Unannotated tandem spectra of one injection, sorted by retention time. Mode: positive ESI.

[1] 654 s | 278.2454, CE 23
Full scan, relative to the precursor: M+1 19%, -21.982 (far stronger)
54.055|14 78.066|15 99.903|16 99.939|17 278.246|100

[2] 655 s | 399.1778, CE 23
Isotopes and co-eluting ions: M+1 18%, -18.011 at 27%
116.107|1 127.112|1 134.117|1 380.352|1 381.356|1 399.177|100

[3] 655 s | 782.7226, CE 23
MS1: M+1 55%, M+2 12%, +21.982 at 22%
102.128|100 103.998|17 184.073|89 281.315|16 575.776|16 599.501|49 723.491|49

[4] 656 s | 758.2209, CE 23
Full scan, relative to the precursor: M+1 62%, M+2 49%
149.045|9 167.056|11 184.073|46 192.237|5 202.066|7 221.085|16 225.043|10 228.965|7 239.095|16 281.051|40 295.103|7 299.062|100 341.018|11 355.070|49 359.028|33 369.123|5 371.100|4 415.037|47 426.427|4 429.088|55 503.107|54 636.142|5

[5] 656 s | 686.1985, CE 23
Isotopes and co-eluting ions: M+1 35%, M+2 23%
97.024|7 125.021|7 149.046|9 221.085|14 225.044|8 239.095|16 256.718|7 285.283|7 299.061|9 343.017|10 355.070|34 356.071|19 357.068|35 359.029|23 360.030|16 361.027|21 429.089|45 430.089|34 431.087|100 542.878|7 643.587|9 686.201|8

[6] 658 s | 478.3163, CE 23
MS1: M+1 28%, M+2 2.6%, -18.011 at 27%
58.059|95 130.909|100 132.946|89 153.027|95 303.709|86 327.148|83

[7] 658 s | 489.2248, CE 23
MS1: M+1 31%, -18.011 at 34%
68.028|1 73.047|1 74.097|1 84.927|1 165.180|1 206.254|1 213.204|1 228.966|2 377.188|2 400.985|1 418.994|1 433.251|2 489.225|100

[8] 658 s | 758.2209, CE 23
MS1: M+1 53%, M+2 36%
149.045|13 184.064|13 184.073|100 202.077|43 221.084|18 239.095|12 281.051|34 282.052|28 299.062|79 300.062|40 341.018|14 342.019|14 355.071|42 356.071|27 359.029|23 360.029|20 415.037|27 416.037|36 429.090|27 430.088|42 503.108|29 504.108|43

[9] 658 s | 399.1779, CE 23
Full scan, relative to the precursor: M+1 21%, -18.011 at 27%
59.054|14 170.160|15 202.078|100 213.219|15 228.961|24 228.972|15

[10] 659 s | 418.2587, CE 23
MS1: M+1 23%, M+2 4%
62.997|18 102.947|17 161.850|19 177.073|18 202.078|100 228.958|22 396.681|18 418.260|25

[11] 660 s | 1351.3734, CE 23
149.045|22 202.078|12 221.085|59 222.086|12 225.043|23 239.095|36 281.051|29 282.052|10 295.103|11 299.062|53 300.062|14 341.019|18 355.070|100 356.070|33 357.068|25 359.029|28 360.030|10 415.036|19 429.089|51 430.090|28 431.087|15 504.109|10

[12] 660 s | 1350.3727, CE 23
149.045|15 167.055|5 202.078|13 221.085|52 225.043|27 239.095|28 281.051|30 285.010|4 295.104|18 299.062|37 313.116|3 341.017|12 355.070|100 356.072|5 359.029|30 369.122|9 400.985|6 415.037|18 429.089|58 430.089|4 489.055|5 503.108|12

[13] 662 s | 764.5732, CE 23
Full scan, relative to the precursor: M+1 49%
85.101|3 94.970|3 102.128|100 202.066|7 265.257|3 491.372|6 551.328|4 561.850|3 607.392|14 663.453|20 764.574|3

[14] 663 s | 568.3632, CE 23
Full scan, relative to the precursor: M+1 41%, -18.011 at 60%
82.110|80 108.089|78 207.174|87 285.133|79 483.274|100 490.056|97 519.259|87 547.265|76 549.174|74

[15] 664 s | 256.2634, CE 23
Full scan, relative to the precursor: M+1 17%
256.263|100

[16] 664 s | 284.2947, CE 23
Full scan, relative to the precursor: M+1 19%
284.294|100

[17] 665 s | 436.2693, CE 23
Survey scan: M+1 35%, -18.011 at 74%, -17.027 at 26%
91.972|44 100.076|41 228.970|100 316.395|54 332.193|42 396.203|45 410.493|44

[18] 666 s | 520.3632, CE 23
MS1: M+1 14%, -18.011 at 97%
76.091|90 105.124|100 446.971|95

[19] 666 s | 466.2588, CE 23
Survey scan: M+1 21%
63.627|83 77.764|86 78.018|78 86.769|100 96.711|82 99.856|81 107.279|75 107.447|89 109.465|85 217.399|83

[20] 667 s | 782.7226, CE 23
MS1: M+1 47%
95.969|10 102.128|44 118.860|9 172.167|11 184.073|65 228.969|14 229.999|10 245.963|11 300.019|9 410.355|11 444.226|9 481.425|100 509.456|71 537.488|78 564.346|9 565.518|48 593.550|67 599.498|11 601.831|10 621.581|41 708.620|10 723.492|34

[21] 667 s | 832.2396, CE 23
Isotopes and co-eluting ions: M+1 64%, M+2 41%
130.825|6 184.074|18 187.966|7 202.089|12 221.084|15 228.960|8 228.972|9 239.096|8 281.050|10 295.105|7 299.062|31 355.070|100 359.029|17 415.037|12 429.089|14 774.447|7

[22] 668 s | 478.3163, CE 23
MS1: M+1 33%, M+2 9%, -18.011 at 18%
58.048|48 80.962|49 215.125|38 216.035|39 228.970|100 248.302|54 340.667|46 392.237|42

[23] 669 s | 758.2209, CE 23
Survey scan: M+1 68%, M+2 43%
149.045|11 167.056|5 184.073|42 221.085|17 225.043|8 228.968|6 239.095|15 281.051|48 295.105|5 299.061|100 341.018|11 355.069|48 355.092|4 355.130|4 359.029|33 399.066|5 415.036|38 429.088|60 503.108|52 698.482|4 725.720|5 758.223|6

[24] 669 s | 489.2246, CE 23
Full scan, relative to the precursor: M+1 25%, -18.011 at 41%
68.971|1 191.146|1 202.089|1 377.189|2 379.906|1 407.400|1 433.251|3 444.388|1 489.225|100

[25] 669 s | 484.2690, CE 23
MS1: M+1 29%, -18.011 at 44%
65.981|4 89.060|6 120.985|4 124.844|4 228.963|7 231.264|4 238.771|4 282.206|4 387.263|5 399.178|13 437.315|4 438.311|4 467.359|7 484.275|100

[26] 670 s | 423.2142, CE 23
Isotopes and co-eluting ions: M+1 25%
52.936|1 66.082|1 90.009|1 103.030|1 103.137|1 159.858|1 198.864|1 211.058|1 228.964|2 331.694|1 423.214|100

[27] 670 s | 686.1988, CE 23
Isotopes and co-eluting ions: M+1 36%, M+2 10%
73.047|10 221.085|7 223.081|9 225.043|8 239.095|14 299.061|8 341.018|12 343.016|15 355.070|34 356.071|23 357.067|39 359.029|25 360.028|11 361.026|21 429.089|44 430.089|37 431.087|100 449.333|7 485.714|6 491.050|6 643.588|12 686.203|13

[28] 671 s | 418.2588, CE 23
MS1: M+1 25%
56.039|73 228.966|100 278.860|73

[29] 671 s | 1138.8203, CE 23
223.064|8 225.043|6 281.052|20 282.054|5 285.010|10 297.083|6 299.061|20 300.063|6 341.017|11 355.070|100 356.071|33 357.067|13 359.029|18 361.025|6 371.101|33 372.102|13 415.039|8 429.088|40 430.090|15 431.087|11 445.121|7 953.099|5

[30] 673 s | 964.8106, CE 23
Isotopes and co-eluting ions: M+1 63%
100.871|1 102.128|100 202.089|2 228.961|1 624.523|1 779.450|1

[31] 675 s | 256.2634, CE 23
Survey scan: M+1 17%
256.263|100

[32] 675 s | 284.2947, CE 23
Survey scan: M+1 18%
202.077|1 284.294|100

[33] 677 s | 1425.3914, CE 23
149.045|30 167.056|12 221.084|83 222.085|13 225.043|34 239.095|38 281.051|49 295.103|21 299.062|52 300.062|18 301.060|12 341.017|17 355.070|100 356.070|34 357.068|19 359.028|33 369.122|10 415.037|21 429.088|66 430.090|27 431.086|23 503.107|19

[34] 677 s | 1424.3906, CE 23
149.045|15 167.056|5 221.084|49 225.042|21 228.963|6 239.095|23 281.051|35 295.104|15 299.061|42 341.018|18 355.070|100 356.071|8 359.029|21 369.123|9 415.038|19 429.089|66 430.087|5 489.057|5 503.106|13 991.046|5 1003.587|5 1098.379|5

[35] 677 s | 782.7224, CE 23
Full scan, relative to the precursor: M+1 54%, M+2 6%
102.128|43 120.069|21 125.126|21 184.074|77 223.938|22 226.153|21 228.963|44 229.078|19 245.242|20 391.322|24 481.424|64 509.456|100 537.488|75 565.520|26 593.552|30 599.501|30 621.583|31 681.732|21 723.494|71

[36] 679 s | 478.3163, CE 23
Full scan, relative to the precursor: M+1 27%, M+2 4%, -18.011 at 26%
59.001|93 61.001|95 80.050|83 389.985|100

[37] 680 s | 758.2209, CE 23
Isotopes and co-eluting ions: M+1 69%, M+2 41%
89.998|4 149.045|19 167.035|5 184.073|32 213.025|4 221.085|25 225.043|11 239.095|19 253.129|5 281.051|45 295.104|7 299.061|100 299.082|7 341.019|18 355.069|42 359.028|38 415.036|39 429.089|59 503.107|58 503.151|5 604.962|4 758.225|9

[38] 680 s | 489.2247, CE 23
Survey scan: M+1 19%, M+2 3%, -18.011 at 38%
53.059|1 96.915|1 194.775|1 197.068|1 228.965|2 377.188|2 433.251|3 471.403|1 489.226|100

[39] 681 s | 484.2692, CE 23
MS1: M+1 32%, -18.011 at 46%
56.999|4 89.060|5 107.967|7 133.086|7 135.887|4 142.099|4 198.905|4 202.089|7 399.179|15 467.359|11 484.274|100

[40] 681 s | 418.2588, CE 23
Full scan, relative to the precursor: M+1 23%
74.091|52 78.956|45 79.973|57 144.965|53 228.962|100 228.975|58 418.259|65

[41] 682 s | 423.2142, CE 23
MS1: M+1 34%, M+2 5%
84.093|1 87.057|1 222.928|1 387.279|1 423.214|100

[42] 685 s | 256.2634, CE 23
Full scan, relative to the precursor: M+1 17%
256.263|100

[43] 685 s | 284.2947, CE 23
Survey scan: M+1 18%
284.294|100

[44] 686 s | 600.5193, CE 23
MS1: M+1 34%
228.965|100 260.054|47 451.853|56 461.253|50 498.223|46 554.660|61

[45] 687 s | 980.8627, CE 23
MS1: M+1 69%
102.128|100

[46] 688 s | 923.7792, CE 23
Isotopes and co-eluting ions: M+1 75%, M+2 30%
191.164|91 415.046|97 445.414|92 572.252|97 622.552|100

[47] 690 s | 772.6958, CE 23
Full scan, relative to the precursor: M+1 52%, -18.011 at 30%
102.128|59 109.898|37 138.061|30 184.073|100 221.085|62 228.963|50 228.976|33 295.103|41 342.228|33 581.105|33

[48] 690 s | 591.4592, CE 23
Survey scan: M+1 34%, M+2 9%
223.861|1 591.458|100

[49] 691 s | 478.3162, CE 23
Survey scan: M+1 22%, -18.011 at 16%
50.957|13 64.977|12 87.116|11 180.792|12 202.078|100 203.082|15

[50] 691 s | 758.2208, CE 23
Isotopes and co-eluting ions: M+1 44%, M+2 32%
142.877|5 149.045|15 167.056|6 184.073|37 221.085|19 225.043|13 228.760|5 239.095|17 281.050|54 295.103|8 299.061|100 310.777|5 316.917|5 341.018|17 355.069|48 359.028|38 415.037|47 415.340|4 429.088|76 443.379|5 503.107|59 758.222|6

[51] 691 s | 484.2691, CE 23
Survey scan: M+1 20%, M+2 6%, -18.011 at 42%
89.060|5 107.967|10 133.086|6 177.112|5 327.202|5 399.179|8 444.048|4 467.361|9 484.275|100

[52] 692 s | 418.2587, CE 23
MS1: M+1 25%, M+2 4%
202.089|100 228.967|70 374.868|55 418.258|78

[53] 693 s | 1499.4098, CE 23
161.176|8 221.084|83 222.086|8 225.043|27 239.094|43 240.095|9 281.051|33 282.051|13 295.103|18 296.103|12 299.061|62 300.063|9 341.018|18 355.070|100 356.070|33 359.029|26 360.030|8 415.037|33 429.089|64 430.090|20 458.968|8 503.108|21

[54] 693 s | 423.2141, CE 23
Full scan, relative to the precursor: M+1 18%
57.008|1 59.900|1 64.978|1 310.038|1 357.402|1 423.214|100

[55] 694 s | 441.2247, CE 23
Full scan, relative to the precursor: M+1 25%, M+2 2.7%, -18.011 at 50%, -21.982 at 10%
61.888|1 103.057|1 228.959|1 438.081|1 441.224|100

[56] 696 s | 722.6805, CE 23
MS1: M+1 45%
102.128|45 202.089|55 203.833|36 215.003|36 607.391|74 663.453|100

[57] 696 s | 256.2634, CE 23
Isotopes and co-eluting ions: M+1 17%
256.263|100

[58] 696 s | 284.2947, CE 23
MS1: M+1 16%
284.294|100

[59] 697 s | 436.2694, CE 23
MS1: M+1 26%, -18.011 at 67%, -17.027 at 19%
149.160|49 180.179|53 228.961|100 228.975|48 249.114|54 282.195|47 314.027|50 402.766|46

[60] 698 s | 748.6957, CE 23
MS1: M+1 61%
89.060|60 89.915|52 184.074|82 202.089|100 228.973|46 278.816|46 486.828|47

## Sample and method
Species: Homo sapiens
MS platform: Thermo Orbitrap Exploris 240
Time: 48 hours post infection
Strain: HFF-hTERT fibroblasts
Material: cultured fibroblast cells
Treatment: mock infection
Sample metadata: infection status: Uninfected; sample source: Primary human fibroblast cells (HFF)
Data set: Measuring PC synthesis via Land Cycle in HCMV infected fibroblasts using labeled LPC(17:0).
